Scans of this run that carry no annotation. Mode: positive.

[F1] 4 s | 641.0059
strong (>30%): 602.0231
medium (5-30%): 518.0012 540.0128 603.0164 582.0194 640.9976 538.0058
weak (<5%): 637.9766

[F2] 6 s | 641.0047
strong (>30%): 602.0234
medium (5-30%): 603.0244 582.0152 641.0042 518.0087 455.9864 622.0225 562.0137 540.0057

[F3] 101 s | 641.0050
strong (>30%): 602.0246
medium (5-30%): 603.0301 582.0156 517.9969 637.9718 640.9960 540.0113 622.0254
weak (<5%): 562.0088

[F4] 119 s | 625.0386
strong (>30%): 622.0291
medium (5-30%): 623.0321 540.0051
weak (<5%): 477.9884 558.0162

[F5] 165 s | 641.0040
strong (>30%): 602.0219
medium (5-30%): 603.0267 582.0181 518.0074 562.0070 622.0272 637.9692
weak (<5%): 479.9911 540.0045 641.0021

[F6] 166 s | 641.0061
strong (>30%): 602.0209
medium (5-30%): 603.0247 582.0209 540.0019 637.9781 562.0162 622.0273
weak (<5%): 317.9945 563.0110 455.9732

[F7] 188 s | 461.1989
strong (>30%): 461.1991
medium (5-30%): 459.1806
weak (<5%): 83.0873

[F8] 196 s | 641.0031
strong (>30%): 602.0212
medium (5-30%): 582.0186 603.0255 539.9957 622.0338 86.0976 518.0036
weak (<5%): 562.0154 115.0854

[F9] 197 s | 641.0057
strong (>30%): 602.0215
medium (5-30%): 622.0269 603.0230 159.0756 540.0090 582.0229 455.9935 638.2733 562.0056 477.9941

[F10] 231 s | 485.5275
strong (>30%): 385.0483 311.0789
medium (5-30%): 367.0374 156.0757 156.0105 386.0529 387.0444 370.0246 312.0807 349.0295

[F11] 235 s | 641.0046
strong (>30%): 602.0244 333.0604
medium (5-30%): 603.0312 622.0295 517.9954 582.0184 637.9712 641.0012 120.0795 601.9669

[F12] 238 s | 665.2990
strong (>30%): 665.2999 622.0311
medium (5-30%): 623.0350 86.0970 120.0781
weak (<5%): 475.2110 539.9911 602.0099 129.1004

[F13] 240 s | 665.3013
strong (>30%): 665.2974 622.0290
medium (5-30%): 129.1014 602.0244 623.0292
weak (<5%): 86.0973

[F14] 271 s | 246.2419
strong (>30%): 246.2408
medium (5-30%): 228.2314 106.0855 88.0778 202.2175 200.9439

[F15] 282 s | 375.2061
strong (>30%): 375.2039
medium (5-30%): 135.0638 373.1864

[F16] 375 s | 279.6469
strong (>30%): 184.0734 104.1080
medium (5-30%): 124.9983 190.9611 149.0158 154.9422 131.0026 86.0958 136.9317 162.9474

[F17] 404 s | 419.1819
strong (>30%): 419.1817 321.1399
medium (5-30%): 146.9818 221.0520 359.1866 341.1812 203.0467
weak (<5%): 285.1153 360.1977 322.1447

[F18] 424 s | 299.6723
strong (>30%): 184.0727 104.1077 136.9307
medium (5-30%): 149.0105 124.9976 228.9749 216.9786 154.9406 131.0020 112.9908

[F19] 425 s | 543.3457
strong (>30%): 487.2794 104.1071
medium (5-30%): 341.3060 488.2852 146.9813
weak (<5%): 461.2632 184.0731 443.2552 105.1114 86.0964

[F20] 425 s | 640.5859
strong (>30%): 283.2618 184.0728 640.5928
medium (5-30%): 255.2325 311.2944 284.2667 455.3377 256.2338 312.3000
weak (<5%): 185.0732

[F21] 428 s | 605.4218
strong (>30%): 605.4241
medium (5-30%): 184.0723
weak (<5%): 342.3110 341.3064 155.0105 477.2225 463.3008 343.3045 264.2650

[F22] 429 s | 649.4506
strong (>30%): 649.4515 184.0720
weak (<5%): 185.0733 464.3067 646.4009 647.1990

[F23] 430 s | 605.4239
strong (>30%): 605.4219
medium (5-30%): 184.0718
weak (<5%): 342.3064 341.3102 191.0239

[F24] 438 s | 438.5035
strong (>30%): 438.5031
medium (5-30%): 313.2756
weak (<5%): 86.0962

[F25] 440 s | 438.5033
strong (>30%): 438.5033
medium (5-30%): 313.2746 155.0106 183.0407
weak (<5%): 98.9829 184.0732

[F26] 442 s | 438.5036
strong (>30%): 438.5041
medium (5-30%): 313.2740 98.9839 183.0412 155.0110

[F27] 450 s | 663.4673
strong (>30%): 663.4654
medium (5-30%): 184.0734
weak (<5%): 622.0284 283.2614 309.2776 311.3001

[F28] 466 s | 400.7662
strong (>30%): 184.0721
medium (5-30%): 86.0973 124.9993 258.0021 256.0038 264.2690 185.0758 293.1505 115.9649 133.9721

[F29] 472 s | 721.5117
strong (>30%): 666.4843 184.0722 542.4902
medium (5-30%): 543.4922 146.9811 667.4887 721.5063 361.2749 86.0979 185.0761

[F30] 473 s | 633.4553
strong (>30%): 633.4550
weak (<5%): 184.0714 226.9533

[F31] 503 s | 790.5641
strong (>30%): 184.0725
medium (5-30%): 725.5577 666.4858 790.5677 185.0757 731.5002 542.4905
weak (<5%): 605.5515 732.4979 726.5618

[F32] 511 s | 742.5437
strong (>30%): 184.0725 601.5186
medium (5-30%): 602.5244 703.4684 599.5035 603.5349 164.0072 185.0763 146.9796 605.4899

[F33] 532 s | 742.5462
strong (>30%): 184.0720
medium (5-30%): 601.5203 602.5251
weak (<5%): 603.5318 681.4838 703.4673 740.5494 185.0759 146.9811 599.5051

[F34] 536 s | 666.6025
strong (>30%): 283.2630 309.2779 664.4432 664.9449 666.6064
medium (5-30%): 311.2927 622.0253 284.2657 310.2816 184.0728

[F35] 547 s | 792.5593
strong (>30%): 184.0728 651.5356
medium (5-30%): 652.5398 146.9805 731.5009 185.0750 653.5419 621.4877 728.5180 790.5699

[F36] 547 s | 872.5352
strong (>30%): 804.5538 805.5558 745.4778 621.4852
medium (5-30%): 746.4835 146.9814 622.4861 184.0734 806.5560 599.5057

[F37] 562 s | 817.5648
strong (>30%): 184.0724
medium (5-30%): 146.9812 804.5482 754.5391 815.5430 745.4822 771.4961 164.0077 816.0458 805.5568

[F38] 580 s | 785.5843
strong (>30%): 184.0723
medium (5-30%): 782.5659 146.9812 723.4924 783.5715 599.4970 577.5170 724.4990 185.0751
weak (<5%): 600.5026

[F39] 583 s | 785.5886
strong (>30%): 184.0723
medium (5-30%): 146.9812 782.5653 723.4912 599.4999 783.5702 577.5184 724.4943 185.0758
weak (<5%): 600.5034

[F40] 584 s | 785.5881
strong (>30%): 184.0727
medium (5-30%): 146.9812 782.5656 723.4917 783.5693 599.4988 577.5171 724.4963 185.0749
weak (<5%): 600.5031

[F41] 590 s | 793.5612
strong (>30%): 184.0727 146.9819 649.5150
medium (5-30%): 164.0082 747.4938 790.5323 780.5519 653.5539 650.5245 791.5358

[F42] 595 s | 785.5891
strong (>30%): 184.0727
medium (5-30%): 146.9808 782.5673 783.5693 723.4956 599.5029 185.0754
weak (<5%): 577.5175 785.5870 724.4954

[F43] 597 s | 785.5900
strong (>30%): 184.0725
medium (5-30%): 146.9815 782.5670 723.4921 783.5714 599.4966 185.0745
weak (<5%): 577.5179 785.5902 724.5002

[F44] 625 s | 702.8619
strong (>30%): 226.9509
medium (5-30%): 158.9624 362.9253 90.9782 129.9900 294.9395 430.9172 216.9230
weak (<5%): 184.0734 265.9580

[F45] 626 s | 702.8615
strong (>30%): 226.9504
medium (5-30%): 158.9618 362.9213 184.0736 90.9768
weak (<5%): 265.9587 294.9368 129.9866

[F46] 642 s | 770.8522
strong (>30%): 226.9496
medium (5-30%): 362.9249 158.9634 430.9152 265.9582 90.9756 294.9367 184.0708 731.4970
weak (<5%): 227.9503

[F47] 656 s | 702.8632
strong (>30%): 226.9503
medium (5-30%): 158.9633 362.9265 90.9766 265.9615 129.9877 294.9387 430.9151
weak (<5%): 227.9555 363.9276

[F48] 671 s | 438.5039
strong (>30%): 438.5047
medium (5-30%): 129.9861
weak (<5%): 436.4866

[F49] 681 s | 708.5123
strong (>30%): 663.4531 607.3906 551.3293 495.2650 664.4578 608.3945 552.3329
medium (5-30%): 496.2687 226.9509 265.9616

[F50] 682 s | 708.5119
strong (>30%): 607.3904 551.3281 663.4548 495.2648 608.3945 664.4586 552.3323
medium (5-30%): 496.2690 439.2029 226.9519

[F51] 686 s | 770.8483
strong (>30%): 226.9507
medium (5-30%): 158.9632 362.9232 430.9154 294.9383 227.9537
weak (<5%): 265.9582 90.9763 498.9013

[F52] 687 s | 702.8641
strong (>30%): 226.9501
medium (5-30%): 158.9635 362.9260 227.9536 294.9383 430.9087 90.9764
weak (<5%): 265.9630 129.9889

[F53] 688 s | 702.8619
strong (>30%): 226.9502
medium (5-30%): 158.9638 362.9240 90.9771
weak (<5%): 294.9391 129.9874 265.9635 430.9109 227.9531

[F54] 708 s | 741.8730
strong (>30%): 265.9607 226.9492
medium (5-30%): 129.9876 158.9657 362.9251 401.9384 90.9764 469.9211 197.9737 266.9628

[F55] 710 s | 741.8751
strong (>30%): 265.9608 226.9505
medium (5-30%): 129.9863 158.9621 401.9373 197.9750 90.9763 362.9303 469.9249 333.9483

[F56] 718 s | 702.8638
strong (>30%): 226.9506
medium (5-30%): 158.9633 362.9248 90.9776 430.9140 294.9372
weak (<5%): 265.9606 227.9521

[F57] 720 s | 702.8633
strong (>30%): 226.9502
medium (5-30%): 158.9627 362.9248
weak (<5%): 90.9771 294.9389 430.9101 227.9536 265.9615

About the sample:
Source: Mus musculus
MS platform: impact
Preparation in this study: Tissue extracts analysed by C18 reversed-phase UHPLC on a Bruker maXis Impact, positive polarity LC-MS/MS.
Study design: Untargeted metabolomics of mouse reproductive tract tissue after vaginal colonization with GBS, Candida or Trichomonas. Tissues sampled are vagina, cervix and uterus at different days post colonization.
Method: C18 RP-UHPLC positive maXis Impact
Treatment: Candida colonization
Material: cervix
Tags: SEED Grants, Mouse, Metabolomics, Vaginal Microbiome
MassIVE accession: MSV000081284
